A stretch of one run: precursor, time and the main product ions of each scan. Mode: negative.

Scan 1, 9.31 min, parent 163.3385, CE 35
<mz>120.045 127.870</mz>
<intensity>100 91</intensity>

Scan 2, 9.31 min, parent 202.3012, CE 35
<mz>164.836 166.833</mz>
<intensity>100 29</intensity>

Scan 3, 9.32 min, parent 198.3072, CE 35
<mz>162.839 160.841 163.839</mz>
<intensity>100 35 2</intensity>

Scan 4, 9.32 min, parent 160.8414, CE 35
<mz>160.842 99.045 59.014 101.024 125.873 57.034 85.029 123.003 40.971</mz>
<intensity>100 2 2 1 1 1 1 1 1</intensity>

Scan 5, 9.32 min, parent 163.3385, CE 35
<mz>127.870 118.992 119.050 95.969 114.076 75.005</mz>
<intensity>100 94 57 47 45 45</intensity>

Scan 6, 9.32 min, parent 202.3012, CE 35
<mz>164.836 166.833 165.836 73.011</mz>
<intensity>100 29 2 2</intensity>

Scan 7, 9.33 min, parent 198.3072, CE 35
<mz>162.839 160.842</mz>
<intensity>100 37</intensity>

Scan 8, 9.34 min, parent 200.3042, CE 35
<mz>162.839 164.836 87.045</mz>
<intensity>100 91 3</intensity>

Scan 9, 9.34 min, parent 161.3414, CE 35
<mz>99.045 59.014 57.034 125.873 101.024 75.101 54.027 134.921 133.939</mz>
<intensity>100 75 71 51 47 38 37 35 34</intensity>

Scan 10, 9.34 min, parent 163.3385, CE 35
<mz>119.050 127.870 86.091 123.152 61.046 122.964</mz>
<intensity>100 95 84 81 80 78</intensity>

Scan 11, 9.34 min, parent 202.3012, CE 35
<mz>164.836 166.833</mz>
<intensity>100 29</intensity>

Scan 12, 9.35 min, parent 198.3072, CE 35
<mz>162.839 160.842</mz>
<intensity>100 36</intensity>

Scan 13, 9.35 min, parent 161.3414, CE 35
<mz>99.045 57.034 59.014 101.024 125.873 52.081</mz>
<intensity>100 84 66 65 41 27</intensity>

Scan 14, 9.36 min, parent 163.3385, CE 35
<mz>125.873 120.045 119.907 118.992 136.040 114.984</mz>
<intensity>100 86 84 81 77 68</intensity>

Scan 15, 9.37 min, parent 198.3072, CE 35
<mz>162.839 160.842</mz>
<intensity>100 39</intensity>

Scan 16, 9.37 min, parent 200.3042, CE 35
<mz>162.839 164.836</mz>
<intensity>100 94</intensity>

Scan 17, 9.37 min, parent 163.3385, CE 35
<mz>127.870 119.050 118.992 93.906 116.128</mz>
<intensity>100 91 81 56 45</intensity>

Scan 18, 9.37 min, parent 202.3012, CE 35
<mz>164.836 166.833 73.011</mz>
<intensity>100 33 3</intensity>

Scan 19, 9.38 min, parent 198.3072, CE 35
<mz>162.839 160.842 163.839</mz>
<intensity>100 37 2</intensity>

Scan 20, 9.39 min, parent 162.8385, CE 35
<mz>162.839 119.050 127.870 79.888 92.093</mz>
<intensity>100 1 1 1 1</intensity>

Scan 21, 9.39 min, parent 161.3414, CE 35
<mz>99.045 59.014 57.034 101.024 125.873 52.056 103.006 86.034</mz>
<intensity>100 88 80 66 54 36 35 34</intensity>

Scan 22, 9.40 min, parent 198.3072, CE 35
<mz>162.839 160.842</mz>
<intensity>100 37</intensity>

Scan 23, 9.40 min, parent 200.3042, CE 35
<mz>162.839 164.836 87.045 165.836</mz>
<intensity>100 90 2 2</intensity>

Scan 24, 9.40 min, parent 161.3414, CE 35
<mz>99.045 57.034 59.014 101.024 125.873</mz>
<intensity>100 58 58 30 28</intensity>

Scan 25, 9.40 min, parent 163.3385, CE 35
<mz>119.050 127.870 118.992 63.092</mz>
<intensity>100 57 55 52</intensity>

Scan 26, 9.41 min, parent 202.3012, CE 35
<mz>164.836 166.833</mz>
<intensity>100 29</intensity>

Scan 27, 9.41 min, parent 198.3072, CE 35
<mz>162.839 160.842 163.839</mz>
<intensity>100 39 2</intensity>

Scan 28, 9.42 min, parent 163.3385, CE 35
<mz>119.050 120.045 125.873 76.031</mz>
<intensity>100 74 55 45</intensity>

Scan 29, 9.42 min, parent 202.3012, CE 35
<mz>164.836 166.833 73.011</mz>
<intensity>100 30 2</intensity>

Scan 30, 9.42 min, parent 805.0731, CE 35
<mz>281.248 255.232 282.251 256.235 279.232 168.043 224.068 480.308</mz>
<intensity>100 38 14 5 5 4 3 2</intensity>

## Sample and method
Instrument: Thermo Orbitrap Exploris 480
This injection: run type: pooled QC; material: Urine; chromatography: Reversed phase; ACQUITY UPLC HSS C18 (100 x 2.1mm,1.8um); sample source: Solvent Mixture
Data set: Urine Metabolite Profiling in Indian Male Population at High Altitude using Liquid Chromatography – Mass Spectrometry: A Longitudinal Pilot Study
